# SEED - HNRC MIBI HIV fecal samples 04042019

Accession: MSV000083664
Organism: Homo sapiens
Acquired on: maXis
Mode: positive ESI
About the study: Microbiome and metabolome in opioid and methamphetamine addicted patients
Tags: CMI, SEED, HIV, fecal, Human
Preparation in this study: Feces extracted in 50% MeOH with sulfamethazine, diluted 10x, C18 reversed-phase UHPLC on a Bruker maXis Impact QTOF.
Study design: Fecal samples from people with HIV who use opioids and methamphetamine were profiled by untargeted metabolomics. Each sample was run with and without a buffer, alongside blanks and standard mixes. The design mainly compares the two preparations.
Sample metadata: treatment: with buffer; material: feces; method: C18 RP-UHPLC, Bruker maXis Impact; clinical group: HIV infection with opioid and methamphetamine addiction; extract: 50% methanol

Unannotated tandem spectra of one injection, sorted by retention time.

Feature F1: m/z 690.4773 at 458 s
strong (>30%): 115.076 690.478
medium (5-30%): 116.080 165.092 233.191 277.219 552.535
weak (<5%): 159.104

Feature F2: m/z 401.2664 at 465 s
strong (>30%): 401.266
medium (5-30%): 113.060 120.080 125.023
weak (<5%): 293.139

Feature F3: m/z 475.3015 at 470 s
strong (>30%): 475.304
medium (5-30%): 251.048 307.111 363.174
weak (<5%): 252.053 308.112 364.174 405.293 420.247

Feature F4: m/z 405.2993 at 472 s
strong (>30%): 293.136 319.200 337.209

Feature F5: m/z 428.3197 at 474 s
strong (>30%): 120.083 166.087
medium (5-30%): 115.078 121.087 165.090

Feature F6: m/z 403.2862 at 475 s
strong (>30%): 403.286
medium (5-30%): 319.196 337.209

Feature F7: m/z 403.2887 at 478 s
strong (>30%): 403.288
weak (<5%): 91.057 93.071 125.024 293.145 321.285 359.232 360.241 377.245 400.398

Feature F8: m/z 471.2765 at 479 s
strong (>30%): 403.289
medium (5-30%): 307.115 363.177 404.288 405.291
weak (<5%): 251.048

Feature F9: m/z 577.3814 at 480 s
strong (>30%): 577.383
weak (<5%): 130.098 133.089 207.103 219.139 233.199 277.221 400.285 403.291 559.390

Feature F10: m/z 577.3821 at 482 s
strong (>30%): 577.382
medium (5-30%): 207.094 235.104
weak (<5%): 121.066 208.095 233.195 277.223 306.177 395.191 403.296

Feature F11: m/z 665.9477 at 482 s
strong (>30%): 89.064 133.088 177.095 177.115 277.219 624.395
medium (5-30%): 547.840 587.308 650.883

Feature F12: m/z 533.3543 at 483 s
strong (>30%): 533.354
weak (<5%): 121.064 164.013 211.098 233.196 278.228 299.151 403.289 421.227 531.354

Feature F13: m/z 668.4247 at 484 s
strong (>30%): 668.424
medium (5-30%): 624.892
weak (<5%): 624.393 665.436

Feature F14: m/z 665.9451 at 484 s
strong (>30%): 89.060 113.065 117.095 131.074 133.089 277.221 434.243 481.276 624.402 624.893

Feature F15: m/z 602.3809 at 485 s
strong (>30%): 602.379
weak (<5%): 89.062 133.088 213.095 233.193 599.362

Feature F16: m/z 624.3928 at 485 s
strong (>30%): 622.037
medium (5-30%): 540.014
weak (<5%): 477.995 624.393

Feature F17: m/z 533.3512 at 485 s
strong (>30%): 533.352
medium (5-30%): 133.086 165.094 207.093 235.104 403.241
weak (<5%): 208.099 277.222 291.151 421.231

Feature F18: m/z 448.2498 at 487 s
strong (>30%): 330.283
medium (5-30%): 95.052 131.086 165.094 195.069 223.097 331.288 344.054 345.059 389.266

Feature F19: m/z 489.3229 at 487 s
strong (>30%): 489.325
weak (<5%): 377.197 426.301 486.370 487.367

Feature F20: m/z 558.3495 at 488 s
strong (>30%): 558.349
weak (<5%): 133.088

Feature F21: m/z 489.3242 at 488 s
strong (>30%): 489.323
medium (5-30%): 486.378
weak (<5%): 148.024 238.001

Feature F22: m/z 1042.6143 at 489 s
strong (>30%): 1042.617
medium (5-30%): 418.225 419.228 985.596 986.607 987.615 1014.610 1015.623 1016.614
weak (<5%): 306.169

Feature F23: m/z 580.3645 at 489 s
strong (>30%): 460.251 580.362
medium (5-30%): 142.951 402.276 461.252 462.246 578.375

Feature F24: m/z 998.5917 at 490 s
strong (>30%): 941.570 942.575 970.581 998.591
medium (5-30%): 306.172 418.224 419.228 943.579 944.578 971.582

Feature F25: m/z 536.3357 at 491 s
strong (>30%): 536.332
medium (5-30%): 128.952 155.072 282.280 481.370 533.346

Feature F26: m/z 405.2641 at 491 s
strong (>30%): 405.263
medium (5-30%): 120.081 166.091
weak (<5%): 128.955 137.058 171.065 293.136

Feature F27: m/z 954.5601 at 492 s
strong (>30%): 897.542 898.546 926.555 954.560
medium (5-30%): 418.226 419.230 537.344 899.551 927.556 928.564

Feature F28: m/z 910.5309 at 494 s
strong (>30%): 853.514 854.518 882.527 910.531
medium (5-30%): 235.098 418.225 493.318 855.519 883.527 884.533

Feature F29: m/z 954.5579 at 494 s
strong (>30%): 898.543 926.551 954.559
medium (5-30%): 306.173 418.227 897.537 899.544 927.556 928.555
weak (<5%): 419.223

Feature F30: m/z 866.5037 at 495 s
strong (>30%): 809.485 838.496 839.503 866.503
medium (5-30%): 449.289 810.487 811.496 840.505
weak (<5%): 632.414 823.480
